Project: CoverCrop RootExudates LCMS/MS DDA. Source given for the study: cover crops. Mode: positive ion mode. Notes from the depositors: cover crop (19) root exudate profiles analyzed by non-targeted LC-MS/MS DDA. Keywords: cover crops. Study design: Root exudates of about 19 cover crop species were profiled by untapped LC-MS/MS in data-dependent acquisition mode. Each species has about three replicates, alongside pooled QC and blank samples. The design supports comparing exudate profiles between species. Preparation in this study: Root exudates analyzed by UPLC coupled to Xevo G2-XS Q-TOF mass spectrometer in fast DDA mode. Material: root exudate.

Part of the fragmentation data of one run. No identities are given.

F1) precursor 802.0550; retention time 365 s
mz:212.1138 int:1
mz:293.0714 int:1
mz:383.0562 int:1
mz:553.2332 int:1
mz:724.0803 int:1
mz:797.7278 int:1
mz:802.0589 int:100

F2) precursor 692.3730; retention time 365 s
mz:692.2898 int:1
mz:692.3862 int:100
mz:692.4583 int:2
mz:692.4819 int:2
mz:692.5309 int:1
mz:692.8058 int:1

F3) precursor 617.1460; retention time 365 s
mz:114.0974 int:81
mz:283.7269 int:85
mz:397.3000 int:65
mz:426.3121 int:61
mz:494.3897 int:74
mz:536.5586 int:64
mz:544.9270 int:100
mz:560.3207 int:62
mz:567.4260 int:71
mz:608.4421 int:63
mz:608.4599 int:72
mz:608.9387 int:92
mz:608.9617 int:89
mz:609.4642 int:72

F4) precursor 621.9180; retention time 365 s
mz:114.0887 int:25
mz:228.1601 int:26
mz:341.2504 int:17
mz:436.3169 int:17
mz:436.8144 int:20
mz:464.8228 int:24
mz:492.8568 int:70
mz:493.3540 int:17
mz:549.3961 int:100
mz:549.9013 int:67
mz:556.3841 int:29
mz:612.9359 int:30
mz:613.4296 int:49
mz:613.9293 int:19

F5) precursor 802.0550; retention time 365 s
mz:259.1685 int:1
mz:540.1108 int:1
mz:578.6176 int:1
mz:657.2744 int:1
mz:671.0062 int:1
mz:684.3097 int:1
mz:779.7556 int:1
mz:784.9838 int:1
mz:793.5358 int:1
mz:793.7319 int:1
mz:802.0612 int:100

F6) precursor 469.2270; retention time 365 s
mz:100.1112 int:52
mz:107.0904 int:73
mz:114.0925 int:100
mz:114.1122 int:43
mz:135.0822 int:43
mz:195.0384 int:52
mz:196.1877 int:69
mz:201.2050 int:64
mz:211.1292 int:97
mz:220.1962 int:62
mz:226.1981 int:47
mz:229.0492 int:85
mz:236.1021 int:50
mz:297.2237 int:54

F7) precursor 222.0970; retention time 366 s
mz:147.0076 int:4
mz:152.0662 int:4
mz:165.0714 int:8
mz:166.0805 int:6
mz:179.0857 int:3
mz:180.0955 int:4
mz:181.0719 int:3
mz:191.0710 int:4
mz:192.0806 int:6
mz:194.1003 int:5
mz:206.0957 int:15
mz:207.1041 int:100
mz:208.1047 int:8
mz:208.1139 int:8

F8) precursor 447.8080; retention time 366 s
mz:83.0933 int:20
mz:100.1161 int:20
mz:114.0928 int:100
mz:170.1518 int:16
mz:184.1698 int:55
mz:198.1546 int:26
mz:209.1629 int:20
mz:209.1761 int:22
mz:210.1517 int:67
mz:212.1676 int:16
mz:228.1608 int:35
mz:262.2163 int:23
mz:340.2711 int:16
mz:341.2426 int:18

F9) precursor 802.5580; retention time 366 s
mz:110.0588 int:1
mz:402.1527 int:1
mz:458.2421 int:1
mz:588.2585 int:1
mz:649.0382 int:1
mz:722.4318 int:1
mz:745.5884 int:1
mz:750.5133 int:1
mz:757.3545 int:1
mz:780.8821 int:1
mz:782.5129 int:1
mz:785.4027 int:1
mz:786.4471 int:1
mz:802.5610 int:100

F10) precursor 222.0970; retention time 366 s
mz:147.0140 int:7
mz:166.0777 int:8
mz:179.0867 int:7
mz:180.0804 int:3
mz:190.0752 int:3
mz:190.0854 int:3
mz:191.0738 int:3
mz:192.0742 int:3
mz:192.0936 int:6
mz:206.0985 int:15
mz:207.0713 int:3
mz:207.1037 int:100
mz:208.0876 int:4
mz:208.1052 int:8

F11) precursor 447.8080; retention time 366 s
mz:114.0923 int:100
mz:184.1665 int:25
mz:184.1764 int:18
mz:196.1705 int:20
mz:209.1647 int:24
mz:210.1438 int:23
mz:210.1536 int:24
mz:211.1111 int:14
mz:228.1571 int:24
mz:251.0936 int:23
mz:268.2199 int:18
mz:336.2308 int:15
mz:340.2610 int:16
mz:439.3662 int:17

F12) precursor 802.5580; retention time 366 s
mz:187.1170 int:1
mz:212.1112 int:1
mz:295.2180 int:1
mz:424.4297 int:1
mz:425.2735 int:1
mz:463.2496 int:1
mz:465.2550 int:1
mz:472.2573 int:1
mz:567.6100 int:1
mz:600.7673 int:1
mz:601.0119 int:1
mz:701.9968 int:1
mz:796.4084 int:1
mz:802.5610 int:100

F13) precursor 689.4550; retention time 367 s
mz:590.3815 int:27
mz:657.1953 int:23
mz:672.3389 int:100

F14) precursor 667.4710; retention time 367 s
mz:228.1602 int:31
mz:337.1837 int:28
mz:341.2456 int:22
mz:353.1804 int:18
mz:538.4138 int:16
mz:538.9150 int:28
mz:594.9493 int:44
mz:595.4490 int:35
mz:595.9634 int:14
mz:603.9780 int:16
mz:658.4785 int:100
mz:658.9664 int:23
mz:658.9912 int:31
mz:659.4878 int:16

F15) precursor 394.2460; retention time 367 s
mz:126.0974 int:6
mz:193.1068 int:6
mz:206.1347 int:6
mz:210.1536 int:6
mz:225.1649 int:6
mz:251.1350 int:6
mz:291.2047 int:7
mz:294.1853 int:8
mz:295.1647 int:5
mz:295.1880 int:5
mz:312.1972 int:61
mz:312.2106 int:21
mz:313.2007 int:16
mz:353.1739 int:100

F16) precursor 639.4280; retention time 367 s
mz:95.0638 int:96
mz:151.0435 int:52
mz:333.1311 int:44
mz:338.2332 int:71
mz:403.0764 int:100
mz:485.2574 int:53
mz:504.3023 int:83
mz:509.3952 int:65
mz:510.8842 int:72
mz:581.2250 int:57
mz:596.8458 int:56
mz:597.4236 int:44
mz:618.4800 int:51
mz:630.4553 int:49

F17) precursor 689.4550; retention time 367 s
mz:261.1779 int:73
mz:672.3512 int:100

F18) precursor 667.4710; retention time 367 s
mz:114.0907 int:43
mz:228.1621 int:34
mz:337.1799 int:37
mz:341.2437 int:92
mz:481.8762 int:37
mz:538.4043 int:38
mz:594.9418 int:77
mz:595.4525 int:60
mz:602.4471 int:32
mz:658.4768 int:75
mz:658.5013 int:42
mz:658.9768 int:100
mz:659.0018 int:44
mz:659.4850 int:62

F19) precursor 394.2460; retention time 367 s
mz:143.0949 int:6
mz:169.1037 int:7
mz:189.0870 int:9
mz:243.1872 int:6
mz:282.2100 int:6
mz:293.1578 int:6
mz:295.2029 int:7
mz:311.1950 int:7
mz:312.1971 int:54
mz:313.2005 int:6
mz:353.1704 int:100
mz:353.1961 int:18
mz:354.1685 int:6
mz:354.1798 int:7

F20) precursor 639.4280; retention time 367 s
mz:163.0791 int:44
mz:341.2414 int:47
mz:417.2622 int:37
mz:425.8463 int:100
mz:527.0677 int:39
mz:556.4227 int:43
mz:566.1336 int:48
mz:596.3353 int:41
mz:608.4539 int:50
mz:621.0530 int:46
mz:621.3282 int:43
mz:626.1185 int:54
mz:630.8975 int:53
mz:631.4234 int:98

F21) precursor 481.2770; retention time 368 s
mz:114.0894 int:95
mz:114.0977 int:100
mz:144.0748 int:73
mz:188.1036 int:46
mz:228.1625 int:48
mz:228.1750 int:41
mz:232.1325 int:36
mz:276.7310 int:50
mz:280.2180 int:42
mz:325.2498 int:43
mz:368.8170 int:34
mz:417.8475 int:91
mz:418.3367 int:39
mz:468.2598 int:57

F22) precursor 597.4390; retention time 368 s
mz:266.2064 int:19
mz:266.2160 int:60
mz:282.2497 int:22
mz:283.2402 int:97
mz:284.2257 int:52
mz:396.3245 int:30
mz:397.3083 int:71
mz:448.3591 int:29
mz:465.3844 int:29
mz:466.3481 int:24
mz:466.3719 int:47
mz:579.4531 int:100
mz:580.4301 int:25
mz:580.4604 int:56

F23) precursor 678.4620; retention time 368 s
mz:228.1603 int:20
mz:464.8313 int:19
mz:549.4045 int:49
mz:549.9083 int:24
mz:556.3985 int:17
mz:605.9369 int:69
mz:606.4426 int:57
mz:606.9429 int:36
mz:612.4568 int:20
mz:669.4603 int:43
mz:669.4865 int:100
mz:669.9703 int:73
mz:670.4747 int:36
mz:670.9897 int:25

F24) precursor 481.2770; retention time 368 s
mz:89.0591 int:46
mz:114.0905 int:64
mz:133.0876 int:86
mz:166.0948 int:44
mz:196.1736 int:53
mz:210.1526 int:100
mz:268.2140 int:40
mz:268.2241 int:39
mz:304.7612 int:71
mz:331.2742 int:62
mz:389.8029 int:38
mz:417.8370 int:34
mz:472.3727 int:34
mz:481.2731 int:45

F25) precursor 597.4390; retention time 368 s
mz:266.2154 int:69
mz:283.2324 int:46
mz:283.2463 int:46
mz:284.2211 int:100
mz:300.2665 int:38
mz:397.3024 int:37
mz:397.3215 int:56
mz:448.3553 int:35
mz:466.3589 int:52
mz:466.3725 int:45
mz:467.3528 int:41
mz:467.3832 int:33
mz:579.4534 int:68
mz:580.4475 int:77

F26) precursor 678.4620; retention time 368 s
mz:492.8666 int:25
mz:549.4034 int:82
mz:549.8989 int:33
mz:558.4129 int:19
mz:605.9392 int:71
mz:605.9622 int:26
mz:606.4312 int:27
mz:606.4524 int:28
mz:606.9465 int:21
mz:612.9477 int:25
mz:613.4245 int:23
mz:669.4719 int:72
mz:669.9799 int:100
mz:670.9901 int:19

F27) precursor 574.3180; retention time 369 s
mz:108.0794 int:9
mz:190.1230 int:37
mz:208.1376 int:8
mz:313.1793 int:13
mz:313.1911 int:6
mz:520.2960 int:11
mz:520.3155 int:14
mz:521.3072 int:17
mz:538.3131 int:100
mz:538.3294 int:35
mz:539.3230 int:33
mz:556.3229 int:28
mz:556.3428 int:9
mz:557.3386 int:11

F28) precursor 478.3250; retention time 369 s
mz:100.1138 int:18
mz:114.0910 int:100
mz:115.0938 int:20
mz:155.1283 int:16
mz:190.1575 int:28
mz:210.1505 int:34
mz:212.1792 int:21
mz:265.1009 int:15
mz:268.2132 int:16
mz:289.1000 int:15
mz:325.2529 int:28
mz:326.2921 int:15
mz:359.2051 int:15
mz:461.2590 int:27

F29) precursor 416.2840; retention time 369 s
mz:100.1130 int:55
mz:112.1151 int:36
mz:114.0942 int:100
mz:210.1459 int:24
mz:218.1339 int:25
mz:220.1781 int:25
mz:227.1765 int:34
mz:234.1870 int:83
mz:265.2140 int:30
mz:298.2323 int:28
mz:311.0912 int:30
mz:334.2100 int:31
mz:334.2408 int:32
mz:416.2901 int:32

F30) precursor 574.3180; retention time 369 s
mz:108.0785 int:7
mz:108.0848 int:12
mz:112.1148 int:4
mz:190.1236 int:37
mz:190.1374 int:7
mz:313.1794 int:20
mz:314.1829 int:6
mz:520.3105 int:18
mz:521.3179 int:5
mz:538.3162 int:100
mz:539.3220 int:30
mz:556.3237 int:28
mz:557.3469 int:5
mz:571.1422 int:16

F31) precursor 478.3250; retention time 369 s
mz:114.0982 int:47
mz:155.1333 int:50
mz:157.0744 int:45
mz:228.1612 int:45
mz:229.0581 int:42
mz:325.2521 int:47
mz:326.2835 int:45
mz:342.1958 int:41
mz:379.2796 int:67
mz:412.2808 int:49
mz:461.2546 int:75
mz:464.2472 int:38
mz:470.7313 int:59
mz:478.3229 int:100

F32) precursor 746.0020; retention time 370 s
mz:681.9890 int:1
mz:746.0099 int:100

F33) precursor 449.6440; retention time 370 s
mz:100.1119 int:19
mz:114.0894 int:100
mz:155.1282 int:22
mz:211.1530 int:34
mz:213.1940 int:19
mz:213.2072 int:19
mz:220.1831 int:21
mz:266.2450 int:46
mz:332.7888 int:21
mz:341.2414 int:20
mz:344.3217 int:26
mz:382.2959 int:24
mz:410.1771 int:59
mz:439.3656 int:28

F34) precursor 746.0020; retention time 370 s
mz:745.4978 int:5
mz:745.5477 int:6
mz:745.5814 int:1
mz:746.0110 int:100
mz:746.3505 int:1
mz:746.4048 int:1
mz:746.4384 int:1

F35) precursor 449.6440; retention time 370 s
mz:114.0901 int:67
mz:114.0958 int:56
mz:196.1736 int:45
mz:210.1490 int:36
mz:220.1851 int:33
mz:266.2476 int:50
mz:287.2070 int:19
mz:293.1145 int:21
mz:326.2826 int:25
mz:410.1722 int:100
mz:410.1840 int:60
mz:432.2759 int:23
mz:439.3506 int:22
mz:439.3649 int:19

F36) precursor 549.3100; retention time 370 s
mz:100.1130 int:61
mz:170.1199 int:62
mz:209.1657 int:62
mz:245.1850 int:88
mz:247.0724 int:98
mz:334.2741 int:67
mz:367.3543 int:60
mz:375.2537 int:59
mz:428.2953 int:82
mz:487.1924 int:54
mz:503.2430 int:100
mz:510.0779 int:67
mz:520.7994 int:79
mz:541.4172 int:67

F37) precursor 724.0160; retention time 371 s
mz:133.0845 int:3
mz:341.2471 int:4
mz:501.9054 int:3
mz:538.3992 int:3
mz:595.4547 int:3
mz:602.4454 int:3
mz:651.4806 int:8
mz:651.5018 int:3
mz:658.9782 int:3
mz:715.0236 int:21
mz:715.5317 int:19
mz:716.0220 int:4
mz:716.0546 int:5
mz:724.0262 int:100

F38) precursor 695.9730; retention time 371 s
mz:125.0644 int:34
mz:334.9564 int:32
mz:369.1666 int:32
mz:375.1555 int:31
mz:460.2157 int:100
mz:485.8245 int:36
mz:501.2549 int:33
mz:623.8980 int:36
mz:623.9822 int:53
mz:629.0782 int:49
mz:631.4827 int:37
mz:651.1183 int:69
mz:674.4849 int:32
mz:687.4390 int:32

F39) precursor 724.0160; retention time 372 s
mz:166.0932 int:15
mz:341.2410 int:19
mz:358.2750 int:19
mz:538.4017 int:19
mz:538.9194 int:29
mz:594.9612 int:20
mz:602.4603 int:21
mz:651.4737 int:20
mz:651.5033 int:18
mz:651.9900 int:36
mz:715.0296 int:100
mz:715.5284 int:95
mz:716.0195 int:62
mz:718.4658 int:15

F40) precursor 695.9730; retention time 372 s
mz:351.1276 int:34
mz:369.1739 int:97
mz:370.1751 int:66
mz:460.2141 int:100
mz:461.2994 int:36
mz:501.2598 int:35
mz:510.3481 int:39
mz:548.7696 int:56
mz:590.2355 int:42
mz:602.4769 int:54
mz:619.6533 int:56
mz:665.3711 int:83
mz:674.0291 int:93
mz:680.9416 int:68

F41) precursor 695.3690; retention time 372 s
mz:173.0578 int:46
mz:287.2211 int:77
mz:350.1621 int:97
mz:369.1736 int:100
mz:370.1641 int:68
mz:370.1802 int:71
mz:501.2354 int:50
mz:502.2602 int:53
mz:518.8093 int:58
mz:574.1261 int:44
mz:613.3467 int:42
mz:674.0032 int:43
mz:677.3521 int:50
mz:687.5272 int:73

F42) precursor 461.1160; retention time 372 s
mz:100.1130 int:4
mz:149.0223 int:16
mz:189.0568 int:4
mz:207.0658 int:23
mz:207.0784 int:4
mz:208.0727 int:3
mz:215.0926 int:4
mz:237.0757 int:8
mz:247.0573 int:19
mz:248.0606 int:3
mz:265.1082 int:100
mz:266.1116 int:14
mz:287.0876 int:6
mz:339.2022 int:3

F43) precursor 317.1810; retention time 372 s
mz:133.0748 int:25
mz:157.1024 int:53
mz:163.0778 int:32
mz:171.1182 int:35
mz:183.1140 int:30
mz:187.1104 int:47
mz:195.1170 int:100
mz:195.1268 int:59
mz:196.1261 int:32
mz:209.1312 int:33
mz:213.1308 int:82
mz:287.2046 int:39
mz:299.1947 int:32
mz:299.2070 int:30

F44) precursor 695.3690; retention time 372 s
mz:240.0453 int:33
mz:329.1783 int:41
mz:369.1711 int:84
mz:370.1661 int:44
mz:471.8149 int:59
mz:520.6880 int:39
mz:523.6417 int:33
mz:582.4614 int:46
mz:632.8073 int:42
mz:637.3337 int:45
mz:650.9076 int:52
mz:674.5016 int:100
mz:677.2008 int:35
mz:677.3857 int:41

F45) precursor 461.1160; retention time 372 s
mz:114.0922 int:6
mz:149.0210 int:9
mz:149.0294 int:9
mz:157.0500 int:3
mz:189.0553 int:3
mz:207.0653 int:23
mz:215.0898 int:5
mz:215.1014 int:3
mz:237.0788 int:3
mz:247.0583 int:23
mz:248.0648 int:2
mz:265.1080 int:100
mz:266.1114 int:7
mz:288.0968 int:3

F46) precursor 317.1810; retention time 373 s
mz:114.0942 int:14
mz:133.0629 int:17
mz:158.1066 int:13
mz:159.0853 int:13
mz:163.0753 int:16
mz:195.1180 int:100
mz:197.1365 int:13
mz:205.1202 int:14
mz:212.1195 int:28
mz:213.1231 int:33
mz:215.1446 int:15
mz:287.2036 int:13
mz:299.2005 int:14
mz:299.2125 int:25

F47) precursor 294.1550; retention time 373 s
mz:194.0974 int:6
mz:195.1041 int:100
mz:196.1085 int:13
mz:208.1119 int:7
mz:209.1196 int:5
mz:220.1141 int:3
mz:234.1266 int:2
mz:249.1513 int:16
mz:251.1683 int:7
mz:261.1540 int:6
mz:264.1746 int:64
mz:265.1788 int:8
mz:276.1753 int:11
mz:279.1629 int:10

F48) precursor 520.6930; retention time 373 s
mz:100.1156 int:19
mz:114.0915 int:100
mz:115.0983 int:22
mz:196.1703 int:22
mz:210.1513 int:16
mz:220.1920 int:18
mz:227.1750 int:17
mz:228.1678 int:21
mz:324.7630 int:30
mz:326.2777 int:22
mz:389.8299 int:35
mz:418.3464 int:29
mz:472.3675 int:21
mz:485.1082 int:30

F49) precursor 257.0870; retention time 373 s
mz:79.0597 int:27
mz:91.0520 int:45
mz:91.0569 int:71
mz:105.0346 int:65
mz:115.0584 int:30
mz:117.0740 int:28
mz:128.0622 int:100
mz:131.0860 int:52
mz:141.0697 int:76
mz:143.0857 int:40
mz:153.0734 int:28
mz:155.0874 int:58
mz:168.0885 int:31
mz:171.0840 int:36

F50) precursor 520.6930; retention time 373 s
mz:100.1162 int:22
mz:114.0871 int:35
mz:114.0954 int:100
mz:196.1690 int:28
mz:210.1479 int:34
mz:220.1858 int:26
mz:227.1738 int:23
mz:228.1662 int:65
mz:263.1711 int:21
mz:268.2096 int:22
mz:326.2840 int:31
mz:333.2694 int:24
mz:341.2501 int:30
mz:485.1136 int:39

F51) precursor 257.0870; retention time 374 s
mz:91.0548 int:76
mz:105.0321 int:56
mz:105.0705 int:30
mz:128.0634 int:69
mz:129.0698 int:67
mz:129.0781 int:59
mz:131.0819 int:47
mz:141.0699 int:40
mz:147.0479 int:30
mz:155.0851 int:100
mz:159.0789 int:32
mz:168.0941 int:47
mz:171.0779 int:33
mz:181.1122 int:36

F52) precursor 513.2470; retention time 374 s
mz:112.1215 int:70
mz:114.0948 int:55
mz:136.0942 int:52
mz:144.0752 int:52
mz:196.1757 int:51
mz:207.0716 int:54
mz:210.1436 int:51
mz:218.1395 int:73
mz:280.8833 int:85
mz:286.2065 int:56
mz:295.1883 int:54
mz:314.2024 int:100
mz:354.7894 int:66
mz:360.7444 int:82

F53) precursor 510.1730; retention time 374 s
mz:133.0886 int:4
mz:144.0768 int:5
mz:177.1074 int:3
mz:188.0842 int:5
mz:213.1976 int:3
mz:217.1004 int:8
mz:232.0716 int:100
mz:233.0732 int:5
mz:261.0841 int:20
mz:272.1051 int:13
mz:301.1183 int:13
mz:301.1354 int:3
mz:373.7887 int:3
mz:395.2615 int:3

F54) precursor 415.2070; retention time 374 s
mz:100.1188 int:17
mz:114.0889 int:14
mz:149.0222 int:12
mz:172.1251 int:11
mz:189.1044 int:16
mz:195.0951 int:12
mz:217.0978 int:40
mz:217.1105 int:14
mz:256.1855 int:16
mz:272.1731 int:11
mz:273.9836 int:11
mz:327.2343 int:11
mz:375.6801 int:12
mz:397.2965 int:100

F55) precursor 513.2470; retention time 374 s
mz:114.0921 int:71
mz:128.1207 int:50
mz:196.1777 int:47
mz:268.2051 int:43
mz:300.1918 int:57
mz:341.0780 int:43
mz:369.7807 int:79
mz:383.2188 int:42
mz:399.2608 int:87
mz:402.1859 int:43
mz:416.2659 int:76
mz:445.8353 int:43
mz:504.7336 int:50
mz:509.4032 int:100

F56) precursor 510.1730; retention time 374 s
mz:89.0564 int:8
mz:89.0621 int:7
mz:112.1140 int:7
mz:114.0927 int:18
mz:133.0861 int:20
mz:144.0764 int:9
mz:177.1112 int:8
mz:188.0784 int:11
mz:210.1581 int:7
mz:232.0704 int:100
mz:233.0757 int:15
mz:261.0877 int:43
mz:272.1014 int:27
mz:301.1146 int:22

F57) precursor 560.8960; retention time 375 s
mz:114.0938 int:100
mz:184.1689 int:58
mz:198.1522 int:35
mz:210.1553 int:60
mz:220.1962 int:35
mz:268.2246 int:37
mz:268.7283 int:40
mz:313.1985 int:34
mz:375.7942 int:42
mz:375.8099 int:46
mz:398.3170 int:33
mz:445.3349 int:41
mz:495.3740 int:37
mz:551.9037 int:32

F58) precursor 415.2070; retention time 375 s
mz:112.1082 int:8
mz:189.0980 int:16
mz:196.1755 int:11
mz:210.1615 int:10
mz:211.1558 int:9
mz:213.1968 int:12
mz:216.1105 int:10
mz:257.1870 int:9
mz:285.1898 int:11
mz:312.1723 int:23
mz:372.2140 int:9
mz:380.2995 int:10
mz:397.2937 int:100
mz:398.3031 int:16

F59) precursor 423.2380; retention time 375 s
mz:112.1139 int:12
mz:210.1850 int:7
mz:215.1075 int:16
mz:280.2065 int:23
mz:281.2067 int:3
mz:351.2806 int:11
mz:352.2843 int:4
mz:379.2746 int:100
mz:380.2784 int:22

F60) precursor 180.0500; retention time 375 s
mz:98.9579 int:4
mz:127.0544 int:8
mz:127.0624 int:2
mz:139.0551 int:3
mz:140.0462 int:4
mz:140.0533 int:6
mz:151.0559 int:12
mz:151.0663 int:2
mz:152.0625 int:100
mz:153.0688 int:46
mz:154.0660 int:7
mz:165.0676 int:7
mz:166.0697 int:9
mz:178.0627 int:9

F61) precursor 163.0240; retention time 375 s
mz:113.0397 int:55
mz:122.0257 int:33
mz:123.0113 int:36
mz:123.0175 int:31
mz:137.0392 int:100
mz:161.0373 int:48
mz:161.0441 int:49

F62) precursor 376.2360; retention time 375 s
mz:114.0927 int:8
mz:121.0750 int:5
mz:233.1950 int:6
mz:243.0833 int:7
mz:277.1820 int:5
mz:294.1876 int:100
mz:295.1921 int:26
mz:335.1557 int:9
mz:337.1706 int:6
mz:337.1841 int:7
mz:361.2051 int:8
mz:361.2456 int:15
mz:362.2477 int:7
mz:363.2219 int:12

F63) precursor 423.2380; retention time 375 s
mz:112.1122 int:22
mz:210.1863 int:12
mz:215.1069 int:33
mz:280.2073 int:21
mz:281.2127 int:4
mz:351.2815 int:12
mz:352.2815 int:4
mz:379.2740 int:100
mz:380.2795 int:20

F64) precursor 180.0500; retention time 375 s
mz:98.9676 int:5
mz:127.0545 int:8
mz:139.0551 int:5
mz:140.0501 int:10
mz:151.0551 int:14
mz:152.0627 int:100
mz:153.0686 int:26
mz:153.0761 int:13
mz:154.0647 int:9
mz:154.0757 int:3
mz:165.0703 int:4
mz:166.0682 int:14
mz:178.0655 int:8
mz:178.0746 int:4

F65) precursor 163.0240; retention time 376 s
mz:87.0248 int:25
mz:111.0239 int:20
mz:113.0368 int:77
mz:113.0437 int:20
mz:122.0050 int:18
mz:123.0195 int:29
mz:137.0406 int:100
mz:161.0383 int:92

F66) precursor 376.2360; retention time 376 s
mz:114.0855 int:15
mz:114.0947 int:26
mz:201.1947 int:15
mz:250.0989 int:13
mz:257.2037 int:17
mz:273.1776 int:18
mz:292.2150 int:14
mz:294.1886 int:100
mz:295.1979 int:45
mz:337.1801 int:28
mz:361.2635 int:25
mz:362.2416 int:13
mz:363.2183 int:16
mz:376.2337 int:15

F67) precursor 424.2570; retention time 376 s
mz:112.1126 int:69
mz:210.1867 int:31
mz:211.1895 int:3
mz:215.1071 int:100
mz:216.1075 int:7
mz:281.2110 int:2
mz:352.2845 int:2
mz:380.2760 int:12

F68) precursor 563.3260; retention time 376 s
mz:99.0820 int:32
mz:114.1016 int:32
mz:133.0879 int:52
mz:207.0594 int:55
mz:207.0709 int:100
mz:266.1354 int:38
mz:280.2075 int:95
mz:284.1421 int:40
mz:376.1345 int:39
mz:441.8276 int:32
mz:454.8114 int:45
mz:523.2430 int:36
mz:531.2912 int:38
mz:555.5968 int:33

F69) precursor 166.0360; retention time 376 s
mz:84.9600 int:22
mz:84.9661 int:15
mz:113.0370 int:4
mz:115.0552 int:5
mz:115.0606 int:8
mz:116.0613 int:4
mz:138.0484 int:4
mz:139.0551 int:100
mz:140.0501 int:41
mz:140.0601 int:10
mz:141.0474 int:4
mz:151.0511 int:4
mz:152.0647 int:27
mz:164.0510 int:4

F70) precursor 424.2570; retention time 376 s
mz:112.1126 int:76
mz:113.1193 int:4
mz:210.1844 int:33
mz:211.1841 int:3
mz:211.2016 int:3
mz:215.1069 int:100
mz:216.1066 int:3
mz:216.1163 int:4
mz:322.2186 int:2
mz:380.2748 int:8
mz:380.2890 int:4
mz:424.2521 int:4

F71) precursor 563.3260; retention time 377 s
mz:114.0914 int:63
mz:207.0633 int:100
mz:228.1538 int:39
mz:280.2045 int:28
mz:312.0951 int:30
mz:352.3065 int:45
mz:377.2198 int:40
mz:413.6769 int:30
mz:435.8421 int:36
mz:451.3257 int:36
mz:477.0456 int:46
mz:483.3188 int:88
mz:491.3783 int:29
mz:514.7137 int:31

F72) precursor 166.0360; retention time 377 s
mz:84.9576 int:38
mz:84.9644 int:26
mz:123.0781 int:6
mz:128.0575 int:10
mz:139.0529 int:100
mz:139.0619 int:68
mz:140.0446 int:14
mz:140.0546 int:66
mz:141.0651 int:9
mz:141.0734 int:6
mz:142.0601 int:7
mz:151.0521 int:10
mz:152.0520 int:17
mz:152.0621 int:50

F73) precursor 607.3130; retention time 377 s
mz:192.0766 int:36
mz:264.9857 int:40
mz:292.1869 int:100
mz:296.2061 int:41
mz:350.2831 int:43
mz:370.2619 int:38
mz:376.2594 int:39
mz:396.3359 int:39
mz:461.3053 int:34
mz:515.2622 int:57
mz:574.3289 int:52
mz:576.8273 int:85
mz:589.2403 int:34
mz:601.7907 int:56

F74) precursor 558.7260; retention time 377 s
mz:114.0944 int:100
mz:121.0748 int:12
mz:210.1494 int:19
mz:243.1435 int:13
mz:268.2193 int:25
mz:324.7560 int:23
mz:333.2710 int:12
mz:341.2457 int:22
mz:358.2845 int:12
mz:361.8071 int:13
mz:386.9696 int:16
mz:417.8520 int:16
mz:472.3531 int:14
mz:549.4001 int:14

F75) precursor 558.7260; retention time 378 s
mz:114.0892 int:59
mz:114.0963 int:62
mz:155.1384 int:66
mz:207.0735 int:62
mz:212.1777 int:49
mz:227.1478 int:47
mz:228.1629 int:77
mz:247.1084 int:57
mz:268.2139 int:71
mz:423.9990 int:67
mz:435.3466 int:100
mz:510.7247 int:45
mz:511.4182 int:48
mz:515.2570 int:63

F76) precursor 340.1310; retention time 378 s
mz:181.1161 int:6
mz:193.1096 int:7
mz:211.1334 int:9
mz:235.0465 int:7
mz:254.1243 int:6
mz:280.1975 int:31
mz:280.2096 int:100
mz:280.8916 int:6
mz:281.2083 int:11
mz:281.2237 int:12
mz:299.1583 int:14
mz:299.1719 int:13
mz:300.1664 int:6
mz:322.2162 int:8

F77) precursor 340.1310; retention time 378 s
mz:158.0974 int:7
mz:169.0606 int:8
mz:184.1799 int:7
mz:198.1344 int:10
mz:213.1793 int:8
mz:241.0570 int:9
mz:242.0591 int:11
mz:280.2058 int:100
mz:280.2251 int:21
mz:281.2098 int:13
mz:281.2199 int:16
mz:297.1180 int:8
mz:299.1694 int:15
mz:309.2653 int:8

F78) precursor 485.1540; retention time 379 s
mz:114.0950 int:60
mz:210.1440 int:43
mz:231.0588 int:47
mz:260.1503 int:46
mz:287.7302 int:46
mz:323.2399 int:44
mz:351.7028 int:49
mz:392.8343 int:100
mz:418.4719 int:45
mz:430.2589 int:44
mz:444.1698 int:57
mz:457.2415 int:66
mz:468.3163 int:57
mz:472.2552 int:100

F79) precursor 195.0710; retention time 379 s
mz:141.0671 int:10
mz:152.0641 int:97
mz:153.0643 int:30
mz:153.0724 int:100
mz:165.0689 int:34
mz:167.0716 int:9
mz:167.0795 int:36
mz:167.0883 int:34
mz:168.0675 int:8
mz:168.1015 int:11
mz:180.0817 int:39
mz:181.0669 int:24
mz:181.0895 int:20
mz:195.0750 int:29

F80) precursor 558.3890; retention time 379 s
mz:114.0881 int:42
mz:114.0943 int:100
mz:115.0996 int:38
mz:210.1513 int:49
mz:242.1429 int:33
mz:313.2780 int:40
mz:324.7629 int:30
mz:446.3709 int:35
mz:472.3677 int:34
mz:474.4048 int:47
mz:495.3347 int:30
mz:510.7165 int:30
mz:522.4139 int:33
mz:541.3525 int:33

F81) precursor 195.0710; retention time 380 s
mz:128.0594 int:10
mz:152.0626 int:55
mz:153.0702 int:100
mz:153.0805 int:20
mz:165.0718 int:30
mz:166.0800 int:22
mz:167.0827 int:42
mz:168.0784 int:9
mz:168.0935 int:10
mz:179.0744 int:14
mz:180.0776 int:12
mz:180.0894 int:14
mz:181.0670 int:10
mz:181.0902 int:17

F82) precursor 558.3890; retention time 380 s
mz:100.1046 int:50
mz:112.1117 int:48
mz:114.0918 int:100
mz:114.0986 int:51
mz:314.1996 int:53
mz:356.0340 int:58
mz:356.2342 int:87
mz:438.1791 int:46
mz:444.2457 int:56
mz:449.2321 int:68
mz:482.8420 int:55
mz:519.2535 int:49
mz:519.8915 int:56
mz:530.4171 int:56

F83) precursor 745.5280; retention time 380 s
mz:404.1523 int:49
mz:409.1685 int:94
mz:417.0612 int:60
mz:476.3122 int:79
mz:532.7872 int:85
mz:555.3677 int:43
mz:592.7996 int:67
mz:610.1508 int:47
mz:654.2078 int:44
mz:654.7548 int:52
mz:727.4344 int:41
mz:735.4036 int:44
mz:739.5195 int:48
mz:739.7023 int:100

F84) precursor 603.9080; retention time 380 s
mz:177.0396 int:100
mz:265.1148 int:88
mz:279.1382 int:93
mz:284.2245 int:95
mz:390.1385 int:75
mz:391.2994 int:73
mz:420.3042 int:85
mz:472.2091 int:75
mz:538.6240 int:93
mz:547.4045 int:87
mz:561.3362 int:93
mz:587.2807 int:78
mz:592.0840 int:80
mz:594.6492 int:90

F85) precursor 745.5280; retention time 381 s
mz:207.0584 int:49
mz:207.0802 int:39
mz:355.0836 int:100
mz:417.0521 int:48
mz:449.0153 int:41
mz:616.9697 int:39
mz:621.6403 int:49
mz:643.7776 int:38
mz:649.6795 int:64
mz:680.3028 int:55
mz:703.2828 int:44
mz:723.5005 int:43
mz:723.5258 int:36
mz:737.9753 int:34

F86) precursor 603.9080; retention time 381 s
mz:101.0614 int:36
mz:149.0298 int:100
mz:207.0648 int:70
mz:209.1661 int:38
mz:239.1025 int:49
mz:304.1903 int:38
mz:308.1249 int:46
mz:361.3060 int:41
mz:411.2857 int:72
mz:485.6818 int:61
mz:570.7991 int:48
mz:586.3461 int:71
mz:586.3742 int:41
mz:595.9371 int:38

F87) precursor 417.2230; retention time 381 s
mz:115.0858 int:9
mz:134.0966 int:100
mz:135.1015 int:7
mz:143.0831 int:32
mz:149.0213 int:3
mz:171.1546 int:3
mz:191.1244 int:4
mz:210.1617 int:6
mz:219.1123 int:13
mz:223.1307 int:5
mz:229.0458 int:6
mz:238.1563 int:9
mz:304.1693 int:7
mz:314.1912 int:4

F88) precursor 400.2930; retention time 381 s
mz:112.1130 int:100
mz:114.0894 int:7
mz:119.0942 int:7
mz:135.1205 int:9
mz:142.1235 int:54
mz:145.1040 int:24
mz:159.1181 int:12
mz:187.1102 int:8
mz:241.1993 int:43
mz:259.2059 int:12
mz:265.1943 int:14
mz:300.2372 int:12
mz:318.2457 int:15
mz:383.1659 int:10

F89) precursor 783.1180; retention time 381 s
mz:207.0634 int:3
mz:207.0730 int:2
mz:352.9957 int:2
mz:411.0338 int:7
mz:411.0498 int:9
mz:411.1914 int:4
mz:412.0422 int:4
mz:559.0590 int:2
mz:580.4221 int:2
mz:583.9077 int:2
mz:597.9196 int:2
mz:617.0956 int:2
mz:680.8087 int:2
mz:783.1244 int:100

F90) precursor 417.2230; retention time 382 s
mz:115.0887 int:16
mz:119.0726 int:4
mz:134.0969 int:100
mz:143.0821 int:34
mz:162.0929 int:5
mz:210.1619 int:5
mz:219.1155 int:14
mz:229.0482 int:6
mz:238.1556 int:7
mz:239.1576 int:3
mz:256.1633 int:3
mz:304.1664 int:5
mz:314.1869 int:5
mz:326.2017 int:3

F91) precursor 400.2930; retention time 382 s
mz:83.0884 int:17
mz:95.0880 int:12
mz:97.1065 int:24
mz:112.1136 int:100
mz:114.0888 int:12
mz:131.0861 int:14
mz:142.1213 int:42
mz:145.1028 int:24
mz:155.1432 int:13
mz:166.0612 int:13
mz:241.1977 int:36
mz:300.2331 int:21
mz:318.2577 int:21
mz:382.3030 int:15
